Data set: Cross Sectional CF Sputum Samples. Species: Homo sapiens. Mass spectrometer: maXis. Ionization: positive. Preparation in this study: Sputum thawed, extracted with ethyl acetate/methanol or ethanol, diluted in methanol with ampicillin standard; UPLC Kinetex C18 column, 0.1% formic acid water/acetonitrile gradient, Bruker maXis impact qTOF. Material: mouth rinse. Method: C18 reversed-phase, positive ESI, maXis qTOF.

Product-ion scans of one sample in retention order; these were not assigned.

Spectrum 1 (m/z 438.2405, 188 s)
ProductMz;Abundance (%)
438.2455;100
377.7512;28
362.2614;13
357.2260;20
351.9869;21
337.1060;35
299.1517;20
296.1576;15
291.0923;18
246.0497;28
209.9810;25
193.1025;28
167.0256;15
160.1508;20
152.0472;18
141.0679;18
130.1075;30
125.0289;25
119.1168;16

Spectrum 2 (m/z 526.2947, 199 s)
ProductMz;Abundance (%)
526.2894;100
507.1639;21
506.1705;19
461.1733;17
452.5309;18
445.9873;23
430.9316;20
425.0872;22
407.9992;13
406.6752;14
402.2973;19
386.9637;16
367.7112;18
356.9234;27
350.9471;14
346.8440;14
332.9143;13
311.0229;21
296.9757;17
210.0501;14
204.0058;45
180.8982;16

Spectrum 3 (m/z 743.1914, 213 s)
ProductMz;Abundance (%)
579.9717;12
553.0557;15
533.0624;11
481.7874;11
477.2862;15
449.3518;13
436.2837;11
428.0598;12
425.2635;14
395.0808;29
394.1765;14
394.0801;100
372.0843;12
346.9067;11
312.1514;12
310.2219;15
283.1794;21
283.1426;12
245.8499;12
212.1324;13
125.0311;11
116.0644;11

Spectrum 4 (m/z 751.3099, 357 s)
ProductMz;Abundance (%)
592.9073;11
501.0759;11
492.9083;10
465.9886;9
438.1976;67
437.2770;11
437.1953;100
436.9653;10
431.9516;9
430.3665;9
408.9917;10
403.9098;11
396.2199;10
395.9193;10
385.3816;9
337.8035;8
337.1134;14
303.2123;10
291.2517;11
275.2936;10
251.9343;10
198.8603;9

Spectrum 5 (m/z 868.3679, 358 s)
ProductMz;Abundance (%)
808.9302;5
675.1452;5
610.8690;5
566.8625;6
456.8292;8
455.1709;24
454.1711;46
453.1714;100
453.1063;5
446.9955;6
438.1920;5
437.8010;6
437.1856;7
416.7350;6
372.7681;5
343.1553;5
322.7000;6
266.9534;6
204.0576;6
198.9416;8
168.0394;6
164.9306;6

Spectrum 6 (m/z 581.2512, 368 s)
ProductMz;Abundance (%)
464.1411;13
442.3384;10
441.8477;12
440.9305;12
439.2035;13
438.1904;31
438.0591;13
437.1968;100
381.0504;11
376.8903;13
357.1453;13
339.1495;13
308.9056;11
291.9206;14
284.9186;12
279.1364;12
269.0559;12
256.9637;10
175.0718;14
172.0287;16
169.1028;12
134.0138;14

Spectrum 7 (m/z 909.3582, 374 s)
ProductMz;Abundance (%)
868.3482;9
760.0886;11
759.3654;10
716.4185;9
514.1448;11
509.1357;11
499.1731;12
497.1394;10
495.1440;13
460.7209;13
454.1478;10
453.1570;12
448.4171;9
438.1932;28
437.1956;100
429.2702;10
400.8433;9
347.1884;11
319.0854;10
263.0668;13
135.0051;14
129.1049;11

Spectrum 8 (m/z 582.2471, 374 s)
ProductMz;Abundance (%)
518.9792;9
495.1970;10
490.1976;10
453.1528;10
439.1994;13
438.2586;11
438.2012;42
437.1965;100
437.0609;9
403.8778;12
401.1657;11
384.9601;10
287.1583;12
274.9210;10
238.9022;9
215.2536;8
208.9309;12
205.0697;11
173.0967;9
167.0846;9
165.1170;9
151.0218;12

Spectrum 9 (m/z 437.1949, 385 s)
ProductMz;Abundance (%)
437.1929;100
434.3719;10
419.1774;8
382.0676;9
374.8666;10
368.0049;9
361.8377;9
356.9573;8
346.8033;8
319.0961;7
303.1604;8
303.1182;27
301.0906;6
295.1014;7
278.1773;6
273.1207;8
259.0902;10
250.9445;8
248.9174;8
220.9638;9
210.9674;6
61.9103;6

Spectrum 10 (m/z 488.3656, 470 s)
ProductMz;Abundance (%)
488.3645;100
486.3234;20
441.3187;16
371.1693;13
360.9081;14
352.8117;14
341.9007;13
320.0770;19
305.1644;20
284.9857;16
279.9074;16
244.8755;13
230.8865;14
219.0472;19
205.1865;15
198.8771;12
198.8575;14
196.9781;17
184.9906;19
176.9654;14
162.0493;21
104.0059;18

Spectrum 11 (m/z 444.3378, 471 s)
ProductMz;Abundance (%)
444.3376;100
442.1501;13
407.1966;17
371.3646;11
332.1857;9
331.1828;13
321.1128;13
319.7108;16
318.1132;14
313.8269;11
301.0665;19
298.0833;16
275.0199;14
263.9575;13
261.8140;13
258.9783;18
215.9191;21
207.0845;13
176.0648;10
174.9718;19
149.1321;13
140.9569;18

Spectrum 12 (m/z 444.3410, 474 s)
ProductMz;Abundance (%)
444.3378;100
378.4158;23
307.0911;21
306.7776;24
303.1118;24
302.2298;25
281.8629;34
280.0835;32
223.1350;32
176.9679;32
176.0673;35
166.1659;32
162.9071;30
150.9729;27
135.0015;15
121.0642;36

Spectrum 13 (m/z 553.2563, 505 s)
ProductMz;Abundance (%)
553.2548;100
551.3881;7
550.6275;12
518.3044;7
485.1007;9
471.3592;7
457.2837;6
419.1766;12
386.8188;10
379.1780;11
371.1729;5
322.8355;9
316.7812;8
299.3544;10
298.3475;9
293.9924;9
289.0876;8
288.9457;8
276.9153;10
241.1596;7
179.0633;9
162.0481;12

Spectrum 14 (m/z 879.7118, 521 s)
ProductMz;Abundance (%)
824.6801;15
818.2817;10
797.7081;9
553.2542;12
534.9701;11
534.9057;9
487.8026;9
444.7798;9
427.8593;9
372.0359;9
363.2161;10
328.0434;9
273.9466;9
263.1252;11
226.9497;11
190.0130;10
185.0783;11
184.0726;100
146.9843;11
135.0053;10
86.0990;11
49.9673;9

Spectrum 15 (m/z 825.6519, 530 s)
ProductMz;Abundance (%)
823.5312;6
769.3786;6
766.5791;12
765.5764;12
641.5867;5
619.6281;9
509.4225;5
508.8708;5
497.2781;5
400.7356;6
379.1470;5
296.1403;7
245.0993;8
233.0238;5
185.0752;6
184.1289;6
184.0729;100
184.0399;8
147.9874;8
146.9810;11
140.0661;5
125.0044;6

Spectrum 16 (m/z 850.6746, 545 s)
ProductMz;Abundance (%)
850.6755;14
824.6893;16
792.4538;13
699.0455;10
688.9436;12
549.8392;10
530.8293;11
524.7552;10
504.6505;12
467.9169;12
417.0024;12
368.8058;12
357.0020;12
294.9679;10
287.8652;14
263.1504;12
260.8079;16
233.8134;10
233.0177;11
184.0719;100
181.1147;11
155.1760;10

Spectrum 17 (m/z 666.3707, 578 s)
ProductMz;Abundance (%)
666.3739;19
663.4360;13
625.6782;12
623.3071;19
622.3130;18
621.3102;100
566.2582;14
565.2548;21
509.1800;38
488.8169;15
485.3246;11
434.1608;13
336.1815;13
335.1801;20
297.1292;12
279.1145;18
244.9969;11
241.0611;16
224.0596;11
223.0519;11
222.1120;11
175.0113;11

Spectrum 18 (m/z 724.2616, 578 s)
ProductMz;Abundance (%)
686.2362;12
685.2328;50
684.2372;48
683.2346;100
669.7534;12
667.1928;26
654.6780;12
634.7659;14
563.0261;12
540.7177;13
510.1968;12
509.1867;12
508.5934;14
499.9465;14
487.0253;12
453.8261;12
453.1615;12
359.0526;14
233.0216;12
184.8960;13
102.0659;14
101.0718;38

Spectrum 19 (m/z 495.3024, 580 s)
ProductMz;Abundance (%)
495.3006;100
492.5488;6
492.3217;5
486.3171;6
457.2630;7
451.3226;5
428.9864;5
374.9093;5
372.2964;6
365.4393;5
364.2015;6
299.2791;6
270.3189;5
259.9198;8
244.9067;6
220.1786;6
217.1040;5
217.0835;5
185.8894;14
184.8849;10
158.9607;7
151.0146;6

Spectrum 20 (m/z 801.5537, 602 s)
ProductMz;Abundance (%)
630.8107;13
572.7045;11
431.8860;11
430.7217;12
412.9577;15
368.9937;13
343.2109;13
322.9146;13
297.0583;12
284.0236;11
277.2169;12
269.0757;11
248.9773;13
220.1821;12
219.1727;56
210.0533;12
200.8615;14
185.0719;11
184.0737;100
178.9891;13
172.9897;12
81.0745;16

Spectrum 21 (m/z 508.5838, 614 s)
ProductMz;Abundance (%)
508.5867;100
500.7845;5
483.3228;5
476.3120;5
437.8736;6
370.0343;6
341.2482;5
287.9916;5
270.3195;7
257.2228;5
254.2862;10
217.0696;6
200.9551;6
184.8886;5
176.0788;6
171.0089;5
162.9967;8
139.1062;6
134.9988;6
123.0833;7
90.9807;6
85.1043;5

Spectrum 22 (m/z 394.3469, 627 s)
ProductMz;Abundance (%)
394.3473;100
387.4756;10
352.2289;11
324.2906;12
322.2505;11
312.8763;15
296.1161;10
278.9102;13
278.0741;10
237.1812;11
224.1367;11
211.8516;9
207.0899;12
192.9973;11
190.0097;10
171.1119;9
158.9578;11
151.0094;12
134.0948;70
116.0065;10
95.0908;11
90.9794;13

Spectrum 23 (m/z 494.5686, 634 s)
ProductMz;Abundance (%)
494.5702;100
489.3373;3
463.3251;3
435.1778;3
389.1779;3
351.1347;3
329.2478;3
310.2113;3
302.8017;3
296.1143;3
270.3172;4
253.9366;4
242.2792;3
228.2248;3
219.9198;3
198.0293;3
189.1622;3
184.8893;3
182.8883;4
175.9573;3
135.1489;3
88.0711;3

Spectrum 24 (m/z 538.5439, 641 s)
ProductMz;Abundance (%)
538.5493;36
536.6133;64
520.5438;29
473.1964;15
324.3382;17
300.3081;22
299.3078;96
297.2894;18
290.9831;16
284.2903;23
283.2794;34
282.2799;100
281.2954;64
254.2466;22
251.1182;15
238.9702;15
226.9603;32
216.9215;16
196.8641;17
190.0167;16
156.0767;16
147.0138;20

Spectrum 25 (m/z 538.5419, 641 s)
ProductMz;Abundance (%)
536.6184;78
520.5484;19
434.3355;12
371.1929;13
316.0121;13
300.3135;74
299.3051;100
284.8166;13
284.2773;23
283.2895;17
282.2783;84
281.2917;45
254.2878;13
244.8386;18
217.0808;13
216.9166;25
206.8936;20
195.0719;12
190.0103;14
188.0152;13
162.9075;14
162.0517;14

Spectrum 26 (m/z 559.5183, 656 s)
ProductMz;Abundance (%)
559.5162;100
516.2739;9
409.1519;8
317.8875;10
312.8412;7
293.1406;9
284.8107;12
265.1890;8
253.9256;8
244.1384;9
226.9470;10
222.0908;7
220.7715;8
209.9606;7
206.8912;10
200.9511;9
185.8890;9
162.0429;9
147.0145;11
120.0056;7
90.9741;7
82.9446;7

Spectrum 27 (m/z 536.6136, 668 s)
ProductMz;Abundance (%)
536.6165;77
533.3884;12
471.3549;15
310.3570;15
299.3073;19
283.2806;17
282.2785;100
281.2944;14
266.8948;12
256.8168;11
255.2488;16
245.0340;11
240.9189;19
236.9855;13
234.9944;12
226.9432;13
208.8934;16
203.0222;17
198.8574;11
176.9759;14
132.9824;12
80.9509;12

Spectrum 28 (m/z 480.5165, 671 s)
ProductMz;Abundance (%)
480.5154;100
344.1652;11
338.1143;13
299.1656;11
284.2956;11
264.1999;12
257.2707;16
256.9127;14
256.2981;11
256.2624;28
243.2761;12
230.0024;11
228.2330;16
216.9221;14
210.1569;12
196.8694;12
184.9879;12
184.8883;34
176.0634;17
158.9682;11
132.9825;11
90.9766;11

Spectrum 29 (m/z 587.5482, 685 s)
ProductMz;Abundance (%)
587.5497;100
585.6341;8
584.9271;9
564.5447;9
451.2075;11
441.1550;9
382.8624;10
363.1391;9
355.1187;9
271.2576;15
260.9426;10
256.8102;10
254.9816;9
254.8197;11
218.9213;9
216.9227;22
190.0206;10
158.9600;8
156.9864;10
147.0104;8
134.9956;9
96.0410;10

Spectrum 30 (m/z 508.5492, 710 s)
ProductMz;Abundance (%)
508.5463;100
447.0120;14
284.2924;11
257.2627;12
256.2850;12
226.9552;11
216.9185;20
210.8777;11
204.9159;11
196.1084;12
184.8850;23
176.0596;12
169.0432;16
162.9993;14
158.9655;15
148.9305;11
147.0057;14
135.0050;12
132.9846;12
109.0964;15
109.0029;11
104.0099;11

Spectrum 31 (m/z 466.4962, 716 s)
ProductMz;Abundance (%)
466.4971;100
347.0195;9
337.0965;10
319.6732;10
312.3124;9
298.2977;9
282.3154;10
242.2421;22
228.0003;9
214.2065;11
213.0094;10
206.8956;9
202.9814;11
191.0624;13
184.8839;12
180.1679;12
176.0636;9
174.0096;12
147.0097;13
135.0049;21
134.0198;10
104.0052;10

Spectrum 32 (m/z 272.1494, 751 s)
ProductMz;Abundance (%)
272.1532;17
256.1012;12
254.0977;12
239.0748;11
231.1364;24
230.1407;58
216.1153;11
215.1024;10
189.1162;12
176.1258;13
175.1221;13
173.0667;18
172.0857;27
167.0079;11
166.0639;13
163.1258;17
162.0890;14
161.0883;13
149.0754;15
148.0864;100
140.0477;12
133.0820;11

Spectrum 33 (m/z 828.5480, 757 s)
ProductMz;Abundance (%)
685.4114;10
508.9393;8
410.8538;7
394.2525;7
352.8997;7
352.8496;8
296.0144;7
270.9836;7
233.0305;11
216.9187;10
190.0213;7
169.0901;7
167.1166;12
167.1003;22
166.0976;100
165.1126;35
164.1157;13
163.0983;13
148.9503;8
125.0892;10
125.0679;7
124.0870;13

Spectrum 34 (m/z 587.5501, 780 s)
ProductMz;Abundance (%)
587.5459;100
471.0453;12
460.3293;11
399.2257;11
361.2298;11
355.9708;16
328.2343;12
272.9670;12
228.9216;14
227.9601;12
226.9521;15
218.9211;20
217.9251;14
216.9209;24
204.0721;14
201.9569;13
198.8718;13
162.9988;14
158.9612;11
148.9333;20
132.9804;12
125.0847;14

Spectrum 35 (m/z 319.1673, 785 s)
ProductMz;Abundance (%)
319.1658;100
301.1395;11
280.1175;13
279.1834;12
278.1418;37
277.9259;11
263.1059;11
262.1138;16
261.1185;14
238.1081;16
237.1141;28
223.0970;16
219.0653;19
213.1119;47
206.0877;12
195.0886;12
194.1235;11
184.8861;13
147.0905;12
140.0571;14
101.0673;12
47.9907;14

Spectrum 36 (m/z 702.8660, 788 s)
ProductMz;Abundance (%)
551.2858;13
514.8122;12
492.9700;13
433.3740;14
430.9373;22
410.8512;14
362.9289;23
339.2997;12
312.8275;13
311.2438;14
279.2625;14
243.9866;13
233.0604;12
226.9503;100
219.9249;12
216.9213;54
193.9266;15
190.9263;13
179.1299;13
158.9627;13
133.0879;13
124.0617;15
